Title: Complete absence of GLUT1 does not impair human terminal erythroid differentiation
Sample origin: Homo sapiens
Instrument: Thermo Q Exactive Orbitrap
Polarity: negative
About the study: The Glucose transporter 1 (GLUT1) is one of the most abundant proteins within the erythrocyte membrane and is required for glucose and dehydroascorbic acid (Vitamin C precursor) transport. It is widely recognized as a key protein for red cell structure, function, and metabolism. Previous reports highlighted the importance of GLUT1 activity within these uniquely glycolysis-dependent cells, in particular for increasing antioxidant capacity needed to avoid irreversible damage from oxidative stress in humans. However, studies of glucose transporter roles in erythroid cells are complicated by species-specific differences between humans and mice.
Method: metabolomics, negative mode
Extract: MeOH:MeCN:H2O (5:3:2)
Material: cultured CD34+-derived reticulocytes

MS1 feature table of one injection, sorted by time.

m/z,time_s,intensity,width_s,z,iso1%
205.1589,182,1.2e4,4,-,-
253.0928,182,9.2e3,8,-,-
405.2859,182,8.0e3,14,-,-
673.4600,182,8.0e3,2,-,-
539.3249,182,7.2e3,5,-,-
678.4528,182,7.0e3,4,-,-
155.1065,182,6.0e3,4,-,-
351.0721,183,6.7e3,5,-,-
381.2285,183,3.2e4,2,-,-
427.2335,183,2.4e4,2,-,-
417.2047,183,1.5e4,2,-,-
441.2493,183,1.3e4,2,-,-
692.4701,183,1.1e4,13,-,-
330.2910,183,1.6e4,26,-,-
465.3065,183,1.2e4,19,-,-
122.0313,183,1.0e4,39,-,-
126.9344,183,1.0e4,38,-,-
166.0133,183,8.9e3,18,-,-
327.1800,183,8.9e3,26,-,-
168.0290,183,8.2e3,12,-,-
549.3824,183,8.1e3,9,-,-
213.1124,183,7.1e3,3,-,-
452.2936,183,7.1e3,5,-,-
143.0336,183,6.8e3,3,-,-
593.3722,184,5.8e4,30,1,46
535.4069,184,5.2e4,28,-,-
723.5163,184,5.2e4,30,-,-
804.5758,184,3.9e4,26,-,-
723.9803,184,3.4e4,7,-,-
314.0773,184,3.3e4,3,-,-
741.5268,184,3.2e4,23,-,-
315.0748,184,3.2e4,2,-,-
655.1591,184,2.2e4,2,-,-
745.1388,184,2.0e4,2,-,-
299.0439,184,1.8e4,5,-,-
672.4527,184,1.6e4,8,-,-
672.1486,184,1.5e4,2,-,-
404.3277,184,1.4e4,11,-,-
102.0180,184,1.3e4,29,-,-
581.3567,184,1.2e4,29,-,-
525.3097,184,1.0e4,19,-,-
741.4969,184,1.0e4,6,-,-
746.5594,184,9.4e3,4,-,-
487.4182,184,8.4e3,7,-,-
847.5814,184,8.3e3,19,-,-
864.4472,184,6.4e3,4,-,-
152.0340,184,6.4e3,2,-,-
790.5392,184,3.3e4,23,-,-
99.0071,184,8.4e3,30,-,-
720.4954,184,7.4e3,2,-,-
329.2878,185,5.2e4,28,-,-
479.3738,185,1.8e4,2,-,-
718.4863,185,1.1e4,8,-,-
257.1027,185,8.3e3,21,-,-
709.5055,185,8.0e3,14,-,-
598.3697,185,6.6e3,5,-,-
515.3500,185,1.1e4,2,-,-
535.3510,185,9.7e3,27,-,-
99.0435,185,8.0e3,13,-,-
363.1851,185,7.9e3,5,-,-
141.9223,185,7.5e3,7,-,-
585.3563,185,6.6e3,8,-,-
355.2850,186,8.6e3,2,-,-
68.9941,186,1.6e4,47,-,-
145.0492,186,9.1e3,38,-,-
128.9315,186,7.8e3,3,-,-
101.0592,186,7.1e3,6,-,-
170.0447,186,6.9e3,6,-,-
112.0388,186,6.4e3,3,-,-
221.0663,186,1.0e4,15,-,-
125.0593,186,6.7e3,6,-,-
311.2952,186,6.0e3,6,-,-
368.2647,187,5.5e4,42,-,-
600.5466,187,1.4e4,2,-,-
146.9646,187,9.4e3,11,-,-
423.0737,187,6.6e3,5,-,-
228.2043,187,5.8e3,4,-,-
125.8987,187,1.2e4,10,-,-
162.9125,187,1.1e4,18,-,-
786.6720,187,8.4e3,23,-,-
84.0268,187,8.3e3,12,-,-
271.1184,187,7.0e3,9,-,-
554.4783,188,1.0e4,3,-,-
706.5712,188,2.0e4,27,-,-
126.9035,188,1.7e4,23,-,-
544.4497,188,1.7e4,5,-,-
752.5242,188,1.3e4,24,-,-
313.1645,188,1.1e4,38,-,-
835.5324,188,1.0e4,12,-,-
545.4532,188,1.0e4,2,-,-
499.0894,188,9.6e3,13,-,-
793.5566,188,9.5e3,3,-,-
344.1733,188,9.2e3,4,-,-
564.3303,188,8.9e3,4,-,-
369.2579,188,8.7e3,7,-,-
169.0647,188,8.5e3,23,-,-
433.3318,188,8.2e3,2,-,-
680.4775,188,7.8e3,7,-,-
563.4161,188,7.8e3,4,-,-
241.1804,188,7.6e3,2,-,-
